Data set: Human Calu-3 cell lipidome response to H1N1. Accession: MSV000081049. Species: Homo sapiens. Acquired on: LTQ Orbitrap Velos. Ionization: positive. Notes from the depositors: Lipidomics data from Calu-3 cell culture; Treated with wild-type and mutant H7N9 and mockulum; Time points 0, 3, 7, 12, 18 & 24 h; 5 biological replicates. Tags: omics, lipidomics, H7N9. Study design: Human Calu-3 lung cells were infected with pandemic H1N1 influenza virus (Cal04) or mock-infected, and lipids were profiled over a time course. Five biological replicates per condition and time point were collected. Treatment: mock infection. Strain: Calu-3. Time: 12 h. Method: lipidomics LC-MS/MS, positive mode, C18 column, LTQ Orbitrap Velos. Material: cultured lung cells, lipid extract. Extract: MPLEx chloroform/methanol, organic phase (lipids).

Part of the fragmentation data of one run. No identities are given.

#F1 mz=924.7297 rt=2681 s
313.2328 58
347.1890 82
356.1863 35
358.2921 68
371.1883 120
384.1987 77
427.2883 78
488.1922 297
489.5280 67
507.2364 111
577.5736 78
588.4209 39
595.1758 42
601.6558 40
628.1269 38
632.2794 61
659.6985 64
660.3923 49
661.5557 38
663.6432 88
664.5552 856
665.5591 308
668.3391 100
669.2307 61
683.5186 86
706.4755 999
707.4354 422
763.4724 92
777.4407 38
807.8043 37
825.6061 32
839.6113 38
864.5129 81
865.5319 68
906.6353 219
907.5801 178

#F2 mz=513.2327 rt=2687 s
345.0439 326
401.1062 917
457.1686 999

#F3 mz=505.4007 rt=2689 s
107.0649 50
168.0805 24
206.0295 39
221.2553 155
238.0041 172
253.2050 61
309.0263 44
344.3344 64
347.0375 39
374.2128 81
378.3090 94
385.3224 183
393.3192 261
403.1948 63
423.3760 39
435.3588 122
445.3946 117
453.4481 92
459.5177 71
461.2153 40
470.4381 69
487.5305 999
488.3590 277
489.2315 172
496.3715 136

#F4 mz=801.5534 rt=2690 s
184.0698 727
185.0284 81
186.0458 50
203.2233 208
219.1703 347
256.2866 71
365.2885 127
409.3137 50
462.2737 121
463.0383 40
463.8199 77
471.4698 101
488.2955 136
489.3744 343
504.3780 113
589.5244 141
620.3765 49
659.9814 239
666.3365 114
704.7563 108
714.2799 56
715.6877 38
720.4824 157
721.4065 118
738.5239 65
741.5138 344
742.4772 180
743.6307 201
759.6405 84
769.7150 90
770.5569 50
783.6177 619
784.5946 364
790.4899 49
793.5939 272
801.5446 999

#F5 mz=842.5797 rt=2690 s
184.1059 971
264.3101 425
305.9006 72
321.9805 124
325.2730 127
425.3964 136
450.5305 186
461.2813 152
482.4756 189
500.5945 392
505.1208 65
507.4143 278
518.5857 491
554.7068 168
570.5439 199
594.4155 72
600.7170 191
601.7964 251
628.6170 238
659.5955 999
667.5499 196
715.2589 303
732.8075 82
740.7529 255
744.7098 725
757.0303 162
766.5013 186
770.5291 184
782.4205 216
783.6062 658
800.8079 433
808.4166 103
812.0673 343
823.7880 198
824.6874 630
825.7828 478

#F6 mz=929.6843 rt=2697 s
237.1426 77
265.0872 85
280.2285 105
287.0790 83
339.3061 69
343.2083 92
349.1104 61
417.2003 61
458.1845 63
469.4703 999
483.4925 961
561.7742 86
573.0956 74
604.4237 61
630.6907 99
631.6710 80
632.7776 67
649.3457 62
653.6392 62
669.5670 126
697.3365 79
702.0864 67
743.4769 66
769.6526 102
770.7737 81
774.1174 114
798.4655 82
803.6841 112
825.6615 157
857.3829 66
869.0476 101
869.7217 252
893.6642 94
911.2721 81
911.9224 109
913.4631 110

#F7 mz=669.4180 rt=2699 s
301.2435 502
315.3473 281
329.1198 331
347.1959 326
409.4415 501
426.4444 118
460.3807 298
513.1846 121
528.1713 496
529.4232 144
538.3192 408
551.2845 232
594.2027 348
607.3317 999
609.4995 545
610.3318 247
611.5984 583
613.2963 715
618.4717 255
634.3886 302
651.5477 640
652.5005 680

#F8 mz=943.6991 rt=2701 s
288.0277 23
427.4960 20
465.4974 22
483.3491 999
495.3509 24
557.4407 33
605.1365 39
631.3400 27
639.4429 34
681.8893 33
683.5718 272
701.6090 21
725.3119 25
727.8191 22
747.7839 21
759.6700 25
760.5228 30
781.6183 46
867.7347 25
881.9307 38
883.7040 70
885.6631 70
907.6923 64
925.4825 98
926.6641 75

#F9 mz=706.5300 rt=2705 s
184.0073 999
185.0358 389
186.0933 108
240.0484 50
361.2494 32
442.7308 73
466.5552 35
482.4169 86
483.4713 124
501.4390 22
510.6196 20
519.2987 90
523.5085 20
561.2870 71
576.5302 38
582.7141 40
607.4711 27
627.2458 23
631.7017 48
647.6304 23
662.7109 33
663.7830 23
675.6102 42
687.6558 23
689.3444 41
697.1027 136
697.8787 78
698.5609 31

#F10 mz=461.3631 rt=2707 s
85.1004 192
99.1128 257
113.1428 34
141.0324 844
149.0368 70
155.0575 540
289.1564 990
301.9382 27
303.1241 999
307.1415 418
321.2206 330

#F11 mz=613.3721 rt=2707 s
444.1807 85
445.1842 98
499.2401 54
500.2431 482
501.2460 999
556.3066 48
557.3085 245

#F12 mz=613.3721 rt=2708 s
327.2694 48
340.2895 26
501.4490 112
555.3629 36
556.3666 289
557.3429 999

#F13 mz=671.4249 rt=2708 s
184.0585 457
252.0261 118
299.1681 203
311.1464 159
312.3568 93
316.1122 127
331.0871 137
345.6654 165
361.7625 402
364.4263 200
367.1729 124
402.2775 167
418.9189 101
427.2627 274
442.2937 162
460.1477 139
485.3301 137
487.1147 134
488.6706 269
511.9628 91
547.6751 160
554.3297 219
559.3433 145
597.4208 91
612.5299 999
615.3445 251
639.3530 95
640.1589 166
643.1977 88
643.8260 121
650.4985 122
653.6511 677
654.4843 994
656.6863 164
663.4534 496
667.1326 120

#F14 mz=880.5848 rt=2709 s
184.0362 44
270.1434 25
286.8897 999
304.9684 43
521.5470 23
556.6028 175
597.9563 24
599.3904 31
601.7159 27
603.2422 25
617.5880 23
620.5637 36
625.3157 100
662.7109 21
718.6335 35
720.5913 22
760.4210 24
793.6837 21
809.8195 35
817.3468 27
820.7283 24
821.7261 102
849.5658 23
862.5956 88
863.5946 80

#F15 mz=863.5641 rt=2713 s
261.9268 163
282.9988 431
284.0810 276
284.9946 291
309.3763 275
325.2034 219
407.2172 162
458.9934 188
499.0834 240
521.7831 153
539.5606 206
543.3064 343
579.5319 416
580.4484 486
581.5145 329
586.6375 189
600.8178 200
601.5565 436
602.5343 240
603.7393 627
680.7975 177
701.4257 276
756.2844 155
765.6316 282
775.3956 447
776.6387 235
785.6523 203
803.8881 388
804.9620 221
809.8214 223
817.3260 336
819.4022 153
836.6490 157
845.6029 999
846.6517 213
847.2605 209

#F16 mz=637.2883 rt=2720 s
205.0092 22
255.0771 25
256.9879 46
313.1572 22
333.2763 23
337.1742 30
369.2037 32
370.2289 25
393.0774 54
394.0514 47
431.1716 21
449.1641 469
450.2098 323
475.1217 25
481.1014 37
525.2038 89
526.2956 81
579.0255 45
581.2698 999
582.2737 93

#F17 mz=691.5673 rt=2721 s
124.9997 24
184.0731 999
185.0767 279
186.0774 117

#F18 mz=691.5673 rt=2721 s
184.0220 999
185.0677 140
186.0832 54
245.1055 43
248.0694 39
266.2402 36
292.2567 53
322.2723 93
332.3426 27
421.3721 46
454.4407 36
483.4392 67
488.7666 70
504.3180 107
505.2376 110
511.5320 38
520.2424 25
531.5136 28
545.7755 101
559.7130 64
567.6102 29
570.4447 49
574.5714 27
576.5819 28
590.5152 33
594.5447 32
616.4076 48
634.0303 29
646.6782 20
649.1089 47
673.6300 129
674.4897 159
675.6320 21
683.7816 88

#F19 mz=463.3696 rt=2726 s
141.0663 403
142.1567 469
143.1711 39
156.1811 392
167.1804 36
182.9672 220
184.1302 210
257.2865 43
263.1839 46
267.3077 69
277.0669 181
287.1355 53
289.1493 492
290.2155 859
291.1364 789
295.1214 503
303.2605 285
304.1582 516
305.1852 602
307.2719 47
308.2038 213
309.1579 266
318.2847 41
322.2126 94
323.2487 75
333.1697 104
351.2254 999
361.3194 50
370.8454 68
401.3946 42
403.2183 89
420.2290 33
421.1828 42
445.4222 801
446.1980 60
454.9836 42

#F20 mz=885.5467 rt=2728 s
264.9731 27
282.9885 999
603.5676 466
625.6081 639
643.5933 84

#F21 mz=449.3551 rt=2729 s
85.1060 119
126.0759 36
140.0993 33
141.1353 492
142.1423 452
149.1459 172
151.0238 49
211.1926 32
221.2480 48
226.2586 35
248.1975 35
281.3432 62
289.2387 443
290.2263 866
291.1985 999
306.6992 46
308.2911 121
309.3406 358
317.2672 33
331.3658 51
349.2819 87
364.2588 59
367.2729 41
370.0322 71
375.3687 45
385.4471 58
389.3347 113
390.2801 63
391.3394 142
393.1929 280
403.4331 51
407.1447 147
415.1198 34
420.2885 56
431.4657 485
432.2628 254

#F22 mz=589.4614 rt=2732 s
135.0805 110
137.1654 69
163.1287 134
175.1294 98
191.2419 73
245.2333 121
247.2015 144
251.2446 366
257.2909 140
265.3027 347
277.1386 64
279.2557 66
287.2931 63
313.3417 999
314.3468 94
319.1396 131
321.3987 90
327.3275 438
335.2953 86
339.3394 181
346.3705 62
435.4299 86
501.5129 144
513.4112 74
515.5486 304
516.5165 67
528.6636 100
529.5647 93
531.5021 271
533.0635 89
553.5466 61
554.4894 185
557.4260 85
570.8615 260
571.6214 646
572.3969 86

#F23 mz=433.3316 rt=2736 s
98.9842 999
149.0232 36
208.9528 200
210.9498 259
212.9471 24
320.9188 41
322.9165 30

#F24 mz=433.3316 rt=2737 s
208.9673 96
210.9107 90
318.9330 110
320.9015 999
322.1723 73
322.9100 877
324.0367 22
384.1835 25
415.3864 122

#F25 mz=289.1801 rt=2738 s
177.1245 202
179.1108 53
213.1625 177
246.0485 222
271.1337 999

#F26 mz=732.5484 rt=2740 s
184.0080 999
185.0463 239
186.1158 117
187.0752 32
281.1176 27
398.3555 33
449.3320 33
463.1894 33
477.3555 52
501.2590 29
533.5463 29
540.3729 37
548.3483 27
579.5256 21
587.5618 22
609.5905 23
613.1239 30
645.5626 32
660.9240 46
673.4354 50
675.6049 30
689.8861 21
696.8428 24
713.7539 43
715.5524 129
716.7056 31

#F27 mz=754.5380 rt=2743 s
183.9916 999
185.0374 133
266.0848 25
435.3030 38
449.4573 25
457.4417 30
563.7128 22
570.5814 33
602.0183 24
678.3792 24
693.7330 25
694.5907 127
695.5687 87
696.4717 80
721.6208 24
723.6152 38
736.9919 84
738.6108 24
752.3553 29

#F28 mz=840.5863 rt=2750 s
183.9960 722
256.1582 200
258.1028 909
282.2639 450
359.6634 158
376.3884 296
455.3626 652
501.2944 352
529.3803 698
537.6816 406
542.7721 106
550.3715 424
560.5956 278
570.4488 615
583.6592 271
584.8577 755
596.5357 655
601.6121 595
623.6654 329
635.4545 124
642.5371 894
656.7728 999
685.4570 342
698.5312 673
757.6249 279
769.7042 671
782.4856 791
806.6956 649
823.3070 802
823.9297 404

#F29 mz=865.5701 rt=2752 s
184.2041 129
339.3625 179
441.2843 68
462.4472 303
475.1509 106
502.0702 99
507.1531 92
535.2271 230
537.4332 55
581.3156 65
582.2542 76
584.1748 130
600.4769 111
605.6828 325
607.6218 89
608.2838 87
619.7214 159
645.5804 303
679.3503 135
680.6373 277
703.1681 73
705.5216 113
712.8025 59
745.6458 90
750.4351 164
763.9048 141
805.9392 238
807.3777 99
821.3713 97
825.4318 97
834.5397 114
835.2133 64
837.4253 64
846.8004 219
847.7489 999
848.9050 114

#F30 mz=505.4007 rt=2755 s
108.0018 102
207.0602 266
249.2384 109
283.1256 73
317.2150 111
343.1773 74
345.3735 157
349.4077 90
361.2511 97
377.3652 216
386.3452 524
388.9741 236
397.4050 71
401.3042 259
402.3671 231
411.5001 231
425.1463 129
445.4860 500
447.4083 221
451.4347 177
462.0246 250
464.2334 114
470.2744 195
477.2685 81
487.3779 999
488.3961 349
489.2209 84
496.9659 313
